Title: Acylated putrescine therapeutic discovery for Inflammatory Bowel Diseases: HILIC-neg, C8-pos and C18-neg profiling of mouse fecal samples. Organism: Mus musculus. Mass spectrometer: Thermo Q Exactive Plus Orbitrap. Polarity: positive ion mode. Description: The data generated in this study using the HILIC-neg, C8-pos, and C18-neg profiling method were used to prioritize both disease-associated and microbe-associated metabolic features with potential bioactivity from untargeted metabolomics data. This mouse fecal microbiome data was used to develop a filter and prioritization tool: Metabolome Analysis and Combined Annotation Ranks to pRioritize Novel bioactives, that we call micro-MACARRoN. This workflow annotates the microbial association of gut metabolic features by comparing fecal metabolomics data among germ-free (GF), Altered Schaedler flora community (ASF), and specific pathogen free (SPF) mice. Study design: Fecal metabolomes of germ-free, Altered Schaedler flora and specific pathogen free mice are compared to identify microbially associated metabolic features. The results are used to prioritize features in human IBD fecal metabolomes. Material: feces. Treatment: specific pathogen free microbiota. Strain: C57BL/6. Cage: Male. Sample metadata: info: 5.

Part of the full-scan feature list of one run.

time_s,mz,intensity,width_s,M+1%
324,298.274,1.3e7,4,20
324,599.434,7.8e6,3,40
324,303.229,7.6e6,3,21
324,621.416,3.7e6,5,39
324,319.194,3.5e6,6,22
324,605.452,3.0e6,4,40
324,327.229,2.8e6,3,25
324,485.360,1.9e6,4,33
324,325.211,8.0e6,5,20
324,445.367,1.9e6,5,-
325,363.253,1.0e7,7,25
325,546.353,6.0e6,5,29
326,524.371,3.1e7,4,29
327,482.324,3.8e6,4,27
332,408.309,5.2e6,4,25
332,367.282,2.1e7,5,23
332,345.300,9.9e6,5,22
332,485.360,4.3e6,3,32
332,362.326,4.2e6,5,23
332,327.289,4.1e6,5,22
334,427.357,4.8e6,5,33
335,445.368,4.0e6,6,31
336,550.387,3.0e6,4,30
336,301.211,2.5e6,4,17
337,551.435,3.1e6,3,41
337,256.263,2.9e6,33,-
337,295.194,1.6e6,5,18
337,363.182,1.6e6,5,-
338,324.290,2.1e6,4,23
339,226.180,2.1e6,33,14
339,401.342,2.9e6,4,29
339,441.334,2.0e6,4,33
340,337.271,3.3e6,4,24
340,242.211,2.3e6,5,18
340,228.196,8.8e6,6,-
340,244.191,2.6e6,5,16
340,408.309,4.5e6,5,26
340,236.072,8.1e6,21,10
340,339.287,3.0e6,4,23
341,417.369,1.8e6,4,-
341,497.377,1.9e6,6,34
341,284.295,6.0e7,5,19
341,306.277,8.7e6,6,19
341,338.342,1.8e6,13,25
342,567.583,1.9e6,3,38
342,519.360,1.8e6,4,32
342,315.337,1.6e6,5,20
344,594.380,1.9e6,3,34
347,327.227,5.6e6,2,19
347,603.466,3.4e6,3,43
347,625.448,2.4e6,3,38
348,407.293,3.5e6,2,22
348,321.210,2.2e6,4,18
349,747.591,2.0e7,7,45
349,746.594,4.3e6,7,-
349,466.329,4.1e6,4,27
349,783.663,3.0e6,3,60
349,401.342,3.0e6,4,-
349,765.602,1.6e6,2,38
349,402.338,1.1e7,9,24
350,744.642,4.2e6,7,-
351,310.310,7.1e6,6,-
351,398.274,1.9e6,8,-
351,769.574,3.7e6,6,-
351,379.351,2.3e6,4,-
351,1037.826,2.0e6,3,70
351,250.261,1.8e6,5,-
351,343.311,1.5e7,6,12
352,736.597,4.9e6,3,100
352,311.313,1.6e6,6,-
352,359.315,1.5e9,5,23
352,376.342,6.6e8,6,24
352,341.305,5.8e8,5,23
352,381.297,2.8e8,7,23
352,739.605,1.2e8,6,47
352,267.268,5.0e7,6,19
352,742.637,3.3e7,7,-
352,285.279,1.6e7,5,-
352,249.257,8.2e6,6,-
352,397.271,6.6e6,9,-
352,557.443,5.4e6,3,64
352,299.294,5.2e6,6,23
352,741.640,6.4e6,7,-
353,743.640,1.5e7,7,-
353,286.282,3.5e6,6,16
353,801.575,2.7e6,6,-
353,770.576,1.8e6,6,38
354,391.361,2.8e6,10,15
355,390.357,1.2e7,10,-
355,416.353,3.9e6,6,27
356,443.268,1.9e6,10,-
358,415.357,3.2e6,5,-
359,460.415,6.1e6,4,37
360,594.380,2.4e6,7,36
363,391.284,2.8e7,4,25
363,413.266,8.0e6,4,30
363,422.326,2.5e6,4,29
364,336.326,4.4e6,5,24
364,358.308,1.6e6,5,-
367,369.352,5.3e6,5,30
368,371.316,6.3e6,4,24
369,393.298,1.7e6,4,25
369,469.365,8.6e6,5,30
369,429.373,8.3e6,4,31
369,478.426,2.5e6,5,33
369,468.358,1.9e6,4,-
372,463.318,3.3e6,4,33
372,423.326,2.2e6,5,32
377,353.266,4.4e6,28,-
378,427.357,3.7e6,4,33
378,449.339,2.0e6,3,32
380,365.303,2.4e6,4,21
380,345.336,3.0e6,4,23
381,367.318,8.5e6,4,23
382,312.326,3.9e6,5,22
384,488.446,1.9e6,4,34
386,597.412,4.3e6,4,39
387,451.354,2.3e6,4,34
388,429.373,7.5e6,5,31
390,360.323,4.8e7,5,23
390,675.676,2.7e7,3,47
390,701.619,1.1e7,4,46
390,697.658,1.0e7,3,47
390,551.424,3.0e6,6,40
390,376.297,2.4e6,5,-
390,573.406,1.8e6,5,-
390,338.341,2.8e8,4,24
390,369.384,1.6e7,5,24
390,321.315,2.9e6,4,25
391,746.663,3.9e6,4,55
391,431.388,2.7e6,4,33
391,681.650,2.1e6,3,46
392,404.373,1.1e7,4,28
392,369.336,4.7e6,4,26
392,387.347,1.6e7,4,26
392,410.332,6.1e6,5,11
393,622.444,6.3e7,4,36
393,409.329,2.4e7,5,-
393,488.446,1.2e7,4,40
393,644.426,2.9e6,4,38
393,795.668,1.6e6,3,45
393,420.319,4.1e6,12,-
395,580.457,3.8e6,4,42
395,383.367,3.1e6,5,30
395,585.413,7.7e6,4,38
396,419.316,1.4e7,12,-
397,441.298,4.5e6,10,29
397,411.325,1.6e6,7,36
398,597.413,3.0e6,4,39
402,512.504,2.6e6,3,36
404,393.315,1.8e6,4,31
406,587.429,1.8e6,3,32
409,594.473,1.1e7,5,39
409,397.383,8.7e6,5,32
409,599.428,2.0e7,6,39
409,568.428,2.6e6,10,-
409,425.342,2.4e6,4,33
409,569.433,2.0e6,9,34
409,653.454,1.7e6,5,48
410,433.331,4.1e6,8,28
414,551.425,4.7e6,4,44
419,397.347,2.7e6,4,31
421,601.444,5.0e6,5,39
421,596.489,1.8e6,4,37
422,395.350,7.8e6,4,25
422,373.368,2.7e6,4,22
422,439.394,2.6e6,5,36
422,479.386,2.2e6,5,33
422,390.394,1.9e6,4,27
423,340.357,7.9e6,4,24
426,516.478,2.8e6,4,36
428,421.365,2.1e6,4,28
429,366.373,5.0e6,4,26
429,388.355,1.7e6,4,25
430,431.352,2.3e6,4,30
431,407.329,2.7e6,4,31
431,385.347,1.5e7,4,30
432,415.378,1.8e6,3,-
432,437.360,5.1e6,4,28
432,432.405,1.8e6,3,28
433,540.535,2.4e6,7,41
433,551.425,1.6e6,5,44
435,429.373,8.0e6,4,33
436,469.365,4.7e6,4,32
436,568.428,1.7e6,8,-
439,411.362,2.0e7,4,33
439,433.344,4.4e6,4,34
440,442.389,1.8e6,5,29
442,604.457,1.9e6,10,-
443,604.791,1.8e6,10,62
444,663.483,1.9e6,4,44
444,685.465,2.1e6,4,37
446,668.164,1.6e6,9,61
447,399.362,4.4e7,4,30
447,421.344,7.7e6,4,30
449,531.408,3.5e6,4,35
451,551.425,2.5e6,5,44
452,411.363,3.0e7,4,31
452,623.804,2.4e6,9,107
452,433.344,4.0e6,5,33
